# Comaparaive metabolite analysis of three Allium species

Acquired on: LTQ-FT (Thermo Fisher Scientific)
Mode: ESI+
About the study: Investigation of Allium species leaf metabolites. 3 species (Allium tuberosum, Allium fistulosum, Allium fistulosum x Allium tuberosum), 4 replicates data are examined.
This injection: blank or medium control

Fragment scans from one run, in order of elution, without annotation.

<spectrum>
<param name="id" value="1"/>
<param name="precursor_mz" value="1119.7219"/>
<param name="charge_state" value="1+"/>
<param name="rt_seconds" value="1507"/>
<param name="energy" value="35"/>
<masses>973.552 981.496 988.504 1044.107 1049.463 1075.335</masses>
<heights>0.18 0.20 0.17 0.53 0.11 1.00</heights>
</spectrum>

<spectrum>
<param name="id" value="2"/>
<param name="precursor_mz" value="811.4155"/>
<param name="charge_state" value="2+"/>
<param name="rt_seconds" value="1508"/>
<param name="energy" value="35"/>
<masses>665.828 666.491 680.079 681.019 722.348 723.132 727.862 736.580 737.589 787.867 788.793 793.949 801.689 1065.519 1164.505 1165.584 1221.546 1222.590</masses>
<heights>0.08 0.09 0.43 0.10 0.09 0.08 0.05 1.00 0.22 0.11 0.15 0.06 0.07 0.07 0.17 0.10 0.06 0.05</heights>
</spectrum>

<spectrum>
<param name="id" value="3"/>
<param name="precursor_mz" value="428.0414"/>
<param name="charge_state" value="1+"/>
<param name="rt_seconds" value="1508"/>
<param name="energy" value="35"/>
<masses>278.249 279.196 315.147 381.879 395.982 409.325 410.155 411.931 413.014</masses>
<heights>0.06 0.06 0.05 0.06 0.04 0.08 0.08 1.00 0.44</heights>
</spectrum>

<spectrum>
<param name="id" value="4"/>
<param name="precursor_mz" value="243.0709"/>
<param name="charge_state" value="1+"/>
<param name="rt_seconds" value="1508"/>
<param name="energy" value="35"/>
<masses>98.044 139.899 147.012 150.852 173.152 176.224 180.060 189.065 197.186 198.820 200.004 201.122 202.105 221.890 222.980 225.122 226.136 230.226</masses>
<heights>0.08 0.08 0.23 0.08 0.48 0.09 0.16 0.11 0.11 0.14 0.27 0.12 0.51 0.16 0.15 1.00 0.08 0.16</heights>
</spectrum>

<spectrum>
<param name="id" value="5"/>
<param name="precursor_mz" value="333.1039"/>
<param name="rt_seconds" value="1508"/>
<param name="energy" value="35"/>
<masses>222.975 250.234 277.050 287.299 291.050 295.182 296.277 303.810 305.053 306.032 307.907 312.146 315.210 317.285 318.041 323.859 325.852 330.007</masses>
<heights>0.25 0.22 0.16 0.54 0.15 0.11 0.13 0.32 0.22 0.33 0.70 0.11 0.24 0.26 1.00 0.14 0.27 0.23</heights>
</spectrum>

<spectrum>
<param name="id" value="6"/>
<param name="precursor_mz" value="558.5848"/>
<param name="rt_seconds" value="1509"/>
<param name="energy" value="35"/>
<masses>456.344 461.806 462.446 465.657 471.705 498.050 503.302 509.339 543.905 546.438 547.210</masses>
<heights>0.11 0.14 0.94 0.15 1.00 0.06 0.13 0.06 0.11 0.15 0.20</heights>
</spectrum>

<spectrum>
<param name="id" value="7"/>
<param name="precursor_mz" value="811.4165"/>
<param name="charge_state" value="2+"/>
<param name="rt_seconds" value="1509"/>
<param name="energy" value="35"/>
<masses>665.810 666.482 680.120 681.060 722.421 723.038 727.757 736.590 737.562 788.081 788.980 793.234 1065.499 1066.462 1164.561 1165.576 1221.552 1222.536</masses>
<heights>0.05 0.07 0.46 0.08 0.08 0.07 0.04 1.00 0.13 0.18 0.04 0.07 0.06 0.04 0.15 0.09 0.06 0.04</heights>
</spectrum>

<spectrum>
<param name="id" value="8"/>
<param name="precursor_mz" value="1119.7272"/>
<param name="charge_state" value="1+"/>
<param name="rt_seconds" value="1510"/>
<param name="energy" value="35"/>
<masses>541.516 971.772 1014.910 1102.185 1104.877</masses>
<heights>0.57 0.20 0.79 1.00 0.18</heights>
</spectrum>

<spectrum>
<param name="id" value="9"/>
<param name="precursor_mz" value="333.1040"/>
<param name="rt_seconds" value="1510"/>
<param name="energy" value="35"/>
<masses>206.904 223.051 250.115 277.273 287.134 291.890 294.334 303.950 304.901 305.916 307.079 307.919 311.203 314.249 315.141 316.979 317.903 324.357</masses>
<heights>0.10 0.13 0.31 0.07 0.95 0.13 0.07 0.31 0.37 0.29 0.11 0.50 0.07 0.20 0.40 0.17 1.00 0.32</heights>
</spectrum>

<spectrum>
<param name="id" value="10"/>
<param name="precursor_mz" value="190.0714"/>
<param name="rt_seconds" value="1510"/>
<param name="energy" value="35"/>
<masses>145.080 149.084 169.015 173.195 175.068 181.060</masses>
<heights>0.14 1.00 0.22 0.07 0.16 0.04</heights>
</spectrum>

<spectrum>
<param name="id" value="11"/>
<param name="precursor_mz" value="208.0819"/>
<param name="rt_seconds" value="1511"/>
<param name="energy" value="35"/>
<masses>138.076 149.152 151.155 152.126 179.891 187.238 190.117 191.105 192.014 192.977 193.964</masses>
<heights>0.14 0.06 0.06 0.11 0.18 0.09 0.05 0.10 1.00 0.09 0.20</heights>
</spectrum>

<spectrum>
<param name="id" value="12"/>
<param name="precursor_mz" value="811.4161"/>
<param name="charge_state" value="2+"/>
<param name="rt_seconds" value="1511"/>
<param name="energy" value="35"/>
<masses>666.110 680.138 681.135 722.633 736.597 737.597 788.221 793.166 794.125 801.693 1065.449 1066.424 1164.591 1165.587 1166.680 1221.642 1222.660</masses>
<heights>0.11 0.48 0.11 0.14 1.00 0.15 0.20 0.05 0.06 0.05 0.07 0.06 0.16 0.10 0.05 0.07 0.04</heights>
</spectrum>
